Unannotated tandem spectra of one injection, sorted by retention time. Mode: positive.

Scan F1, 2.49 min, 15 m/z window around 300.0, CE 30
No. | m/z | Relative intensity
1 | 51.941 | 32
2 | 128.071 | 35
3 | 208.882 | 50
4 | 218.868 | 83
5 | 226.893 | 100
6 | 234.113 | 61
7 | 236.877 | 61
8 | 254.888 | 57
9 | 268.904 | 44
10 | 293.160 | 54

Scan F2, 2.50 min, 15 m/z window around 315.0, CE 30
No. | m/z | Relative intensity
1 | 51.941 | 41
2 | 72.938 | 43
3 | 77.042 | 73
4 | 91.058 | 64
5 | 93.037 | 82
6 | 137.060 | 41
7 | 165.055 | 100
8 | 196.957 | 48
9 | 208.883 | 40
10 | 218.868 | 63

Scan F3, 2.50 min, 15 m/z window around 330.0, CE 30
No. | m/z | Relative intensity
1 | 75.027 | 52
2 | 89.060 | 77
3 | 93.037 | 100
4 | 98.984 | 60
5 | 150.951 | 43
6 | 167.073 | 41
7 | 182.097 | 94
8 | 196.956 | 52
9 | 218.868 | 42
10 | 325.292 | 41

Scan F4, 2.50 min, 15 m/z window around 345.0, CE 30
No. | m/z | Relative intensity
1 | 75.027 | 24
2 | 77.042 | 66
3 | 79.022 | 21
4 | 91.058 | 70
5 | 93.037 | 91
6 | 105.073 | 31
7 | 136.062 | 27
8 | 329.323 | 100
9 | 330.326 | 25
10 | 340.260 | 42

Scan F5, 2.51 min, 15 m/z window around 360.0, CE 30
No. | m/z | Relative intensity
1 | 51.941 | 100
2 | 55.935 | 58
3 | 67.294 | 60
4 | 72.139 | 58
5 | 72.938 | 90
6 | 83.050 | 88
7 | 91.058 | 57
8 | 208.883 | 70
9 | 214.602 | 61
10 | 226.894 | 79

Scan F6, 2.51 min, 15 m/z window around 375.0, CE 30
No. | m/z | Relative intensity
1 | 51.941 | 92
2 | 55.935 | 54
3 | 72.938 | 55
4 | 83.049 | 78
5 | 89.060 | 100
6 | 90.948 | 52
7 | 91.058 | 50
8 | 165.923 | 51
9 | 282.883 | 68
10 | 371.227 | 81

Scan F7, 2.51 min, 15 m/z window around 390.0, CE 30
No. | m/z | Relative intensity
1 | 57.071 | 19
2 | 71.086 | 19
3 | 81.045 | 29
4 | 83.050 | 15
5 | 89.060 | 30
6 | 133.086 | 25
7 | 149.023 | 100
8 | 188.127 | 20
9 | 220.076 | 13
10 | 226.893 | 13

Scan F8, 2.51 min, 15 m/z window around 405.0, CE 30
No. | m/z | Relative intensity
1 | 51.941 | 54
2 | 62.024 | 35
3 | 71.086 | 32
4 | 83.050 | 89
5 | 86.584 | 30
6 | 91.755 | 49
7 | 120.998 | 31
8 | 137.060 | 100
9 | 226.893 | 45
10 | 338.171 | 30

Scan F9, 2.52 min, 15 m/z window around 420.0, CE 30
No. | m/z | Relative intensity
1 | 57.071 | 34
2 | 71.086 | 88
3 | 81.045 | 27
4 | 85.102 | 56
5 | 128.070 | 26
6 | 149.023 | 80
7 | 152.070 | 23
8 | 397.188 | 24
9 | 414.165 | 100
10 | 419.003 | 28

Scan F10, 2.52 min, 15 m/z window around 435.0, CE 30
No. | m/z | Relative intensity
1 | 81.034 | 17
2 | 81.045 | 25
3 | 82.053 | 34
4 | 91.761 | 17
5 | 111.044 | 17
6 | 128.071 | 21
7 | 137.059 | 56
8 | 428.180 | 100
9 | 429.184 | 34
10 | 433.207 | 30

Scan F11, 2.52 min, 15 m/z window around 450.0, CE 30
No. | m/z | Relative intensity
1 | 83.050 | 12
2 | 128.071 | 45
3 | 137.060 | 13
4 | 149.024 | 15
5 | 171.100 | 20
6 | 174.091 | 19
7 | 174.969 | 12
8 | 271.060 | 55
9 | 447.223 | 100
10 | 448.226 | 28

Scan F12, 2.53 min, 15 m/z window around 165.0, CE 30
No. | m/z | Relative intensity
1 | 72.938 | 41
2 | 84.960 | 100
3 | 90.948 | 52
4 | 116.966 | 30
5 | 123.945 | 34
6 | 130.982 | 35
7 | 132.959 | 42
8 | 153.091 | 29
9 | 157.010 | 54
10 | 159.013 | 40

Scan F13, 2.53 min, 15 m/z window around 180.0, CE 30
No. | m/z | Relative intensity
1 | 61.011 | 21
2 | 79.022 | 28
3 | 83.050 | 76
4 | 130.065 | 100
5 | 134.956 | 36
6 | 150.951 | 61
7 | 152.967 | 40
8 | 159.013 | 21
9 | 168.961 | 32
10 | 179.034 | 72

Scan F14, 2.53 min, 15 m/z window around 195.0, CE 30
No. | m/z | Relative intensity
1 | 58.066 | 49
2 | 74.097 | 30
3 | 83.050 | 100
4 | 84.960 | 29
5 | 89.060 | 50
6 | 135.044 | 42
7 | 173.006 | 32
8 | 177.956 | 30
9 | 185.006 | 28
10 | 194.118 | 67

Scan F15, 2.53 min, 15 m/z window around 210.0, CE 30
No. | m/z | Relative intensity
1 | 55.935 | 22
2 | 61.011 | 23
3 | 72.938 | 29
4 | 83.050 | 100
5 | 90.948 | 36
6 | 141.001 | 26
7 | 150.951 | 37
8 | 157.010 | 29
9 | 202.964 | 22
10 | 203.016 | 35

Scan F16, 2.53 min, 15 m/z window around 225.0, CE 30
No. | m/z | Relative intensity
1 | 58.066 | 31
2 | 83.050 | 51
3 | 93.070 | 48
4 | 95.050 | 31
5 | 122.060 | 29
6 | 165.055 | 36
7 | 192.962 | 35
8 | 222.112 | 26
9 | 224.128 | 100
10 | 224.927 | 39

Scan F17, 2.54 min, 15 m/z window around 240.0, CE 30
No. | m/z | Relative intensity
1 | 72.938 | 25
2 | 83.050 | 31
3 | 84.960 | 23
4 | 89.060 | 25
5 | 90.948 | 21
6 | 208.883 | 39
7 | 218.868 | 23
8 | 224.927 | 27
9 | 226.893 | 100
10 | 236.878 | 21

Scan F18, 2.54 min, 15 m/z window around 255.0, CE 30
No. | m/z | Relative intensity
1 | 51.941 | 46
2 | 72.938 | 46
3 | 83.050 | 93
4 | 166.099 | 54
5 | 178.946 | 51
6 | 196.957 | 80
7 | 218.868 | 58
8 | 227.000 | 59
9 | 227.971 | 100
10 | 236.055 | 54

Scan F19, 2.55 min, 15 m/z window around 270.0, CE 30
No. | m/z | Relative intensity
1 | 51.941 | 50
2 | 57.071 | 27
3 | 69.071 | 26
4 | 83.050 | 60
5 | 208.884 | 29
6 | 218.868 | 100
7 | 219.874 | 35
8 | 220.885 | 27
9 | 226.894 | 37
10 | 236.878 | 35

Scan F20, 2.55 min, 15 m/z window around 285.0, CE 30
No. | m/z | Relative intensity
1 | 51.941 | 39
2 | 55.935 | 32
3 | 83.050 | 100
4 | 89.060 | 50
5 | 95.086 | 32
6 | 208.883 | 32
7 | 218.869 | 77
8 | 220.885 | 37
9 | 226.893 | 48
10 | 283.263 | 63

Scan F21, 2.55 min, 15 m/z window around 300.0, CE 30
No. | m/z | Relative intensity
1 | 83.050 | 100
2 | 128.071 | 33
3 | 208.883 | 24
4 | 218.868 | 32
5 | 226.894 | 42
6 | 234.112 | 49
7 | 236.879 | 28
8 | 254.888 | 28
9 | 268.903 | 28
10 | 293.159 | 41

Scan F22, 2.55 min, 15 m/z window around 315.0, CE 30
No. | m/z | Relative intensity
1 | 51.941 | 14
2 | 55.055 | 13
3 | 61.011 | 13
4 | 77.042 | 16
5 | 79.021 | 12
6 | 83.050 | 100
7 | 91.058 | 14
8 | 93.037 | 22
9 | 218.868 | 13
10 | 226.893 | 14

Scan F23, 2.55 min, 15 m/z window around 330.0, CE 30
No. | m/z | Relative intensity
1 | 51.941 | 14
2 | 55.055 | 12
3 | 72.938 | 13
4 | 77.042 | 12
5 | 83.050 | 100
6 | 89.060 | 20
7 | 93.037 | 51
8 | 98.984 | 27
9 | 182.096 | 36
10 | 328.238 | 18

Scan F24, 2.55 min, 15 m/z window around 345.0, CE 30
No. | m/z | Relative intensity
1 | 75.027 | 31
2 | 77.042 | 70
3 | 79.022 | 21
4 | 83.050 | 66
5 | 91.058 | 72
6 | 93.037 | 100
7 | 105.073 | 19
8 | 136.062 | 29
9 | 329.323 | 100
10 | 330.326 | 23

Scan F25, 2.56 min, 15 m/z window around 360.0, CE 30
No. | m/z | Relative intensity
1 | 51.941 | 20
2 | 55.055 | 11
3 | 61.011 | 11
4 | 70.066 | 12
5 | 83.050 | 100
6 | 112.113 | 12
7 | 208.883 | 12
8 | 226.894 | 15
9 | 325.997 | 13
10 | 336.802 | 11

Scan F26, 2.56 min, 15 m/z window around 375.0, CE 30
No. | m/z | Relative intensity
1 | 55.055 | 11
2 | 55.935 | 10
3 | 72.938 | 13
4 | 73.029 | 10
5 | 83.050 | 100
6 | 89.060 | 22
7 | 91.761 | 12
8 | 208.882 | 10
9 | 226.893 | 15
10 | 327.202 | 12

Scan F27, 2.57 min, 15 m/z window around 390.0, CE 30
No. | m/z | Relative intensity
1 | 57.071 | 18
2 | 71.086 | 27
3 | 81.045 | 22
4 | 82.053 | 16
5 | 83.050 | 62
6 | 87.080 | 28
7 | 137.060 | 20
8 | 149.023 | 100
9 | 167.034 | 17
10 | 188.126 | 47

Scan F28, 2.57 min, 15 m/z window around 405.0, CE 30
No. | m/z | Relative intensity
1 | 51.941 | 13
2 | 83.050 | 100
3 | 111.044 | 12
4 | 137.060 | 56
5 | 147.295 | 12
6 | 160.075 | 15
7 | 208.884 | 19
8 | 285.086 | 13
9 | 308.808 | 12
10 | 344.315 | 13

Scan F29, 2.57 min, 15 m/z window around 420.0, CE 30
No. | m/z | Relative intensity
1 | 71.086 | 48
2 | 85.102 | 28
3 | 134.060 | 34
4 | 149.023 | 53
5 | 149.071 | 33
6 | 152.071 | 100
7 | 355.127 | 52
8 | 403.132 | 82
9 | 414.165 | 68
10 | 415.206 | 28

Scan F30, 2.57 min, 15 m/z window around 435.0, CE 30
No. | m/z | Relative intensity
1 | 81.034 | 19
2 | 81.045 | 24
3 | 82.053 | 44
4 | 83.050 | 55
5 | 111.044 | 21
6 | 137.060 | 72
7 | 160.076 | 13
8 | 428.182 | 100
9 | 429.183 | 39
10 | 433.207 | 14

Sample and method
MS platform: Thermo Q Exactive Orbitrap
Study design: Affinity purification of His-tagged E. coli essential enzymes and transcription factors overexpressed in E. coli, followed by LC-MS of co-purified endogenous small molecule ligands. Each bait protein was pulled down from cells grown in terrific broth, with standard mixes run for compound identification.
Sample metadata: run type: standard; material: small molecule standard mixes; method: positive ion mode, C18 reversed phase; sample source: standards (STD); chromatography: Reversed phase; Thermo Hypersil GOLD aQ C18 (100 x 2.1mm,1.9um)
Dataset: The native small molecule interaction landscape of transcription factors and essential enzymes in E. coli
